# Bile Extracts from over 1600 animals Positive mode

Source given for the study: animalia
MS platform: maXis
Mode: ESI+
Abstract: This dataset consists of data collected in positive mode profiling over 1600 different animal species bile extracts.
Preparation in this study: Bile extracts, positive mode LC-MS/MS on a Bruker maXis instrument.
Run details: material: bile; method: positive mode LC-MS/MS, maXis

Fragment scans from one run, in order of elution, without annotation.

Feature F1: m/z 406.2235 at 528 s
m/z	norm. int.
109.109	5
135.011	15
149.031	5
151.134	5
166.990	19
167.955	8
167.994	100
169.003	15
169.989	12
182.006	6
314.306	6
359.358	5
403.337	8
406.218	47

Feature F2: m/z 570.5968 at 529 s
m/z	norm. int.
158.970	3
172.117	2
184.877	3
184.895	4
200.945	5
223.182	2
226.956	5
252.877	2
262.142	2
284.300	2
286.282	2
342.766	2
342.794	2
469.309	2
486.507	2
500.517	7
501.514	2
530.375	2
568.536	5
568.567	4
570.596	100

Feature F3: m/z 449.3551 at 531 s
m/z	norm. int.
95.090	4
107.971	5
121.023	8
136.031	5
140.965	4
149.025	100
150.023	6
155.078	4
158.963	3
167.036	5
167.992	25
169.985	5
176.075	6
177.041	4
184.891	7
185.892	6
193.139	4
300.240	4
305.914	5
408.368	3
416.318	5
417.258	4
447.253	4
447.306	4
447.360	9
449.355	33

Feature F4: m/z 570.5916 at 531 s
m/z	norm. int.
107.068	2
127.071	2
132.989	2
156.146	2
184.887	3
200.952	4
205.987	3
206.016	3
226.956	5
254.111	2
283.276	3
295.058	3
304.860	2
427.328	2
457.272	2
499.359	2
500.510	11
501.520	3
514.529	2
529.338	2
531.358	2
568.574	4
570.593	100

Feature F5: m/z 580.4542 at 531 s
m/z	norm. int.
134.995	5
142.930	5
165.063	5
184.895	9
197.064	8
216.920	5
225.117	6
226.945	9
252.874	8
262.864	5
268.302	9
274.208	23
275.205	6
323.300	5
385.287	7
419.326	5
449.318	8
477.336	7
490.258	5
500.524	21
501.513	9
539.334	5
549.535	5
576.522	5
577.438	7
578.498	8
578.550	10
580.448	100

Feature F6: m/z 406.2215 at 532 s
m/z	norm. int.
166.988	8
167.996	100
168.998	10
169.991	7
406.220	35

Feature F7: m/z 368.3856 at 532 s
m/z	norm. int.
102.097	1
130.162	11
131.166	2
184.895	2
256.264	4
257.261	1
312.322	22
313.325	3
368.386	100

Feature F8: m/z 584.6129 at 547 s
m/z	norm. int.
158.966	6
184.894	13
211.156	3
215.184	3
216.920	3
217.137	3
252.877	5
310.835	7
343.752	3
452.367	3
519.351	3
528.552	4
582.378	4
582.419	4
582.482	3
582.594	5
584.611	100

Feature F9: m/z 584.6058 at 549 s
m/z	norm. int.
124.090	3
135.025	2
158.963	6
175.042	3
184.888	5
184.979	2
194.045	2
200.950	4
226.950	7
242.874	3
243.906	3
252.889	3
256.170	2
258.216	3
315.007	3
447.992	2
500.517	6
543.360	3
545.355	3
581.376	3
582.607	4
584.610	100

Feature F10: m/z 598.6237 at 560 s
m/z	norm. int.
132.985	3
146.998	2
158.960	15
190.929	5
200.953	16
226.859	2
226.951	33
251.867	2
255.968	2
256.906	3
269.131	2
311.279	2
323.198	2
325.878	2
326.889	2
393.012	2
394.907	3
514.532	3
528.562	4
557.392	3
559.359	5
595.364	4
596.450	3
596.601	2
598.626	100

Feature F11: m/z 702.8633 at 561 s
m/z	norm. int.
98.106	4
158.931	8
158.963	31
200.953	4
216.925	4
226.885	4
226.952	100
250.148	3
257.260	4
321.862	3
336.917	4
360.324	4
362.920	12
421.299	4
457.185	5
465.296	4
560.519	3
569.365	14
699.699	5
700.656	3

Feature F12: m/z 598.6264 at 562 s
m/z	norm. int.
124.088	3
132.990	3
158.965	27
190.920	3
200.953	27
216.920	4
226.924	6
226.953	25
255.958	2
270.016	2
273.855	3
471.322	3
528.561	3
555.373	4
559.393	3
596.464	3
596.523	3
596.602	5
598.628	100

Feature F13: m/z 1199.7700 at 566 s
m/z	norm. int.
226.952	3
362.925	3
371.083	2
404.914	3
420.870	2
430.913	2
675.267	2
718.774	2
796.834	2
1058.985	2
1197.739	4
1197.802	2
1199.784	100

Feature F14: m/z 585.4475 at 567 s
m/z	norm. int.
113.067	4
158.959	7
176.065	9
185.880	5
216.938	9
226.946	7
243.937	5
314.983	5
324.895	5
436.393	4
487.395	4
504.377	4
540.400	6
545.372	7
546.366	6
583.393	10
583.469	11
583.534	8
583.604	9
585.451	100

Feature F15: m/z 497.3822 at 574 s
m/z	norm. int.
135.002	9
158.967	100
175.138	5
202.158	5
216.907	6
226.953	80
274.798	5
294.941	6
373.163	5
457.337	5
494.566	6
495.326	6
495.367	16
497.376	53

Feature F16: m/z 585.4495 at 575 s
m/z	norm. int.
109.095	4
120.969	3
134.994	3
158.967	11
161.136	3
168.992	3
175.041	5
176.061	5
184.981	3
199.032	3
200.953	4
216.903	3
216.925	6
226.924	3
226.954	9
232.996	3
242.851	3
252.871	3
317.891	3
329.251	3
334.168	3
529.355	6
529.395	4
530.387	4
545.375	3
582.589	5
583.395	4
583.609	3
585.449	100

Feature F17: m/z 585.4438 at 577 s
m/z	norm. int.
145.110	3
158.964	15
175.044	6
175.071	4
184.890	4
200.956	6
216.920	13
226.951	8
242.844	4
244.985	5
302.244	4
314.979	4
434.335	4
455.982	4
487.393	4
529.341	10
529.388	7
530.354	4
545.387	4
547.358	5
582.284	4
582.463	4
582.594	4
583.405	5
583.459	5
585.447	100

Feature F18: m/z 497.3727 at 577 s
m/z	norm. int.
149.141	6
158.968	100
222.927	6
226.952	67
294.908	5
295.005	5
336.798	9
451.371	6
457.313	6
494.563	7
495.335	17
497.373	37

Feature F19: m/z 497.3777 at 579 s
m/z	norm. int.
95.080	5
158.966	100
175.063	4
176.064	8
226.899	5
226.951	77
328.970	4
351.000	4
457.346	13
459.364	10
494.563	10
495.353	12
495.427	4
495.545	5
497.379	53

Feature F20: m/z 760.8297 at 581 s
m/z	norm. int.
134.982	5
135.004	12
158.964	20
160.037	4
184.053	9
185.087	5
200.953	13
216.925	44
218.920	26
223.107	8
226.887	5
226.952	100
237.149	5
256.254	7
259.964	4
263.062	4
265.134	4
292.968	5
293.206	5
294.937	7
306.168	5
336.924	7
352.894	18
354.870	5
362.931	11
420.877	8
430.918	6
449.223	5
461.357	8
513.449	5
692.521	5

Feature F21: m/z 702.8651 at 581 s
m/z	norm. int.
135.002	3
158.963	31
216.921	4
218.921	4
226.953	100
227.950	4
294.946	10
362.925	9
700.627	3

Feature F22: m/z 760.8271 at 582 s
m/z	norm. int.
95.075	5
135.004	9
139.039	7
158.969	22
184.075	13
185.087	7
200.952	15
216.922	62
218.919	43
226.952	100
227.949	5
283.000	6
285.086	7
285.807	6
294.940	9
299.241	6
352.832	5
352.899	15
352.952	7
353.931	6
362.926	11
404.917	6
418.991	7
420.872	14
422.891	6
422.958	6
425.311	5
520.821	8
645.501	5

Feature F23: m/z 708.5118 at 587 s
m/z	norm. int.
142.155	6
200.956	37
216.929	11
226.953	15
243.935	6
383.150	7
439.153	9
439.207	22
441.204	6
495.147	11
495.265	96
496.269	28
497.208	5
497.263	6
522.468	6
551.204	7
551.327	100
552.260	9
552.336	49
553.344	12
573.394	6
575.451	7
604.525	6
607.312	7
607.389	70
608.337	10
608.392	47
609.376	6
609.418	5
663.437	30
664.469	20
665.465	13
705.582	10
706.550	9

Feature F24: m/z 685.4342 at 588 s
m/z	norm. int.
685.434	100

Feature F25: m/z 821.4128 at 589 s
m/z	norm. int.
158.967	6
216.927	4
226.947	7
685.253	3
685.321	6
685.436	100
686.338	4
686.441	49
687.404	5
687.454	10

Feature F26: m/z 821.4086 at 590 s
m/z	norm. int.
158.969	11
200.949	4
216.925	9
218.893	4
218.922	4
226.950	22
294.944	3
310.915	3
430.902	3
685.435	100
686.438	45
687.440	16

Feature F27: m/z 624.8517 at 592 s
m/z	norm. int.
158.964	13
161.026	4
200.952	5
216.847	6
216.924	24
218.919	7
226.952	32
329.956	3
331.949	6
393.967	3
413.987	4
475.988	9
477.984	10
538.398	3
540.013	9
558.026	3
622.031	100
623.026	22

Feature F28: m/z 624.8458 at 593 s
m/z	norm. int.
158.967	15
216.921	20
217.941	4
218.926	8
226.952	41
274.941	3
311.294	4
312.309	3
331.960	8
351.965	5
373.966	3
393.965	7
455.997	5
457.986	3
475.956	4
477.993	13
540.003	15
558.010	8
582.241	3
621.751	4
621.927	6
622.034	100
622.447	3
622.948	4
623.025	13

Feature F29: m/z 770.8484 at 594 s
m/z	norm. int.
158.966	19
200.956	6
216.925	4
226.952	100
227.953	6
294.935	9
362.924	17
430.907	5

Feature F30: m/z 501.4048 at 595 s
m/z	norm. int.
149.133	6
158.967	100
159.970	5
162.046	8
184.893	7
226.951	64
228.952	6
228.988	8
242.859	5
252.875	9
455.406	7
498.395	7
499.352	5
499.398	27
501.412	29

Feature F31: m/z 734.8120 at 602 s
m/z	norm. int.
135.008	5
158.966	27
190.923	5
200.952	22
216.926	6
226.949	100
243.126	7
256.964	6
258.913	5
270.974	5
272.989	4
294.936	12
326.050	5
336.919	8
362.924	8
434.323	5
467.187	6
601.486	5
731.405	8
731.578	6
731.623	6
732.587	5

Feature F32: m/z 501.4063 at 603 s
m/z	norm. int.
129.986	4
140.973	4
149.131	4
158.965	100
162.054	5
226.951	100
227.953	6
232.974	6
259.239	4
498.399	7
499.397	24
501.410	35

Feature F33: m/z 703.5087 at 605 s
m/z	norm. int.
158.966	33
226.952	100
227.955	3
294.942	5
362.924	14
430.917	7
635.386	5
635.521	37
636.528	21
637.531	6

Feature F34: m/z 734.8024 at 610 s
m/z	norm. int.
132.990	5
134.985	4
151.120	4
152.050	4
153.134	4
158.944	8
158.965	29
176.072	3
191.060	5
199.097	4
200.951	10
226.950	100
227.945	5
228.953	5
268.940	4
270.971	7
294.934	14
324.900	5
325.220	3
326.900	9
381.176	3
393.889	7
488.872	4
731.638	7

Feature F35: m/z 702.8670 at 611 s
m/z	norm. int.
156.995	3
158.964	31
226.953	100
227.951	6
294.938	7
362.920	12
430.913	6
635.523	12

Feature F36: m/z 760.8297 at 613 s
m/z	norm. int.
148.992	5
158.966	29
176.076	7
184.076	8
200.955	17
216.925	48
218.921	22
226.954	100
227.962	6
256.268	8
270.973	6
284.911	7
294.928	8
338.900	5
352.804	5
352.847	5
352.894	10
354.893	8
362.928	14
418.907	6
422.882	7
430.901	6
451.400	5
482.342	5
505.452	5
541.441	5
546.908	5
547.479	6
627.400	5
716.503	6
757.595	8

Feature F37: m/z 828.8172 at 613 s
m/z	norm. int.
122.984	5
134.998	5
158.965	29
200.958	14
216.925	24
217.046	5
218.903	5
218.924	10
226.952	100
227.956	7
267.118	5
270.982	8
284.914	5
294.932	13
352.898	30
354.892	6
362.939	5
394.879	5
420.866	9
420.896	11
430.908	10
488.868	7
529.410	5
597.492	5

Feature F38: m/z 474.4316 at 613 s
m/z	norm. int.
135.006	100
176.910	12
200.957	88
202.995	12
205.048	11
268.949	18
270.976	14
336.988	14
472.341	14

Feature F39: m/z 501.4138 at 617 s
m/z	norm. int.
158.966	100
162.055	6
184.851	5
226.901	6
226.952	75
294.934	5
298.923	4
299.127	5
454.131	4
499.386	12
501.414	12

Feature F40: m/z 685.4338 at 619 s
m/z	norm. int.
134.986	5
135.008	7
175.039	8
205.988	6
218.926	9
226.950	22
243.937	10
281.007	11
284.865	5
294.940	5
309.214	6
359.035	7
617.500	14
618.509	7
668.467	6
685.438	100
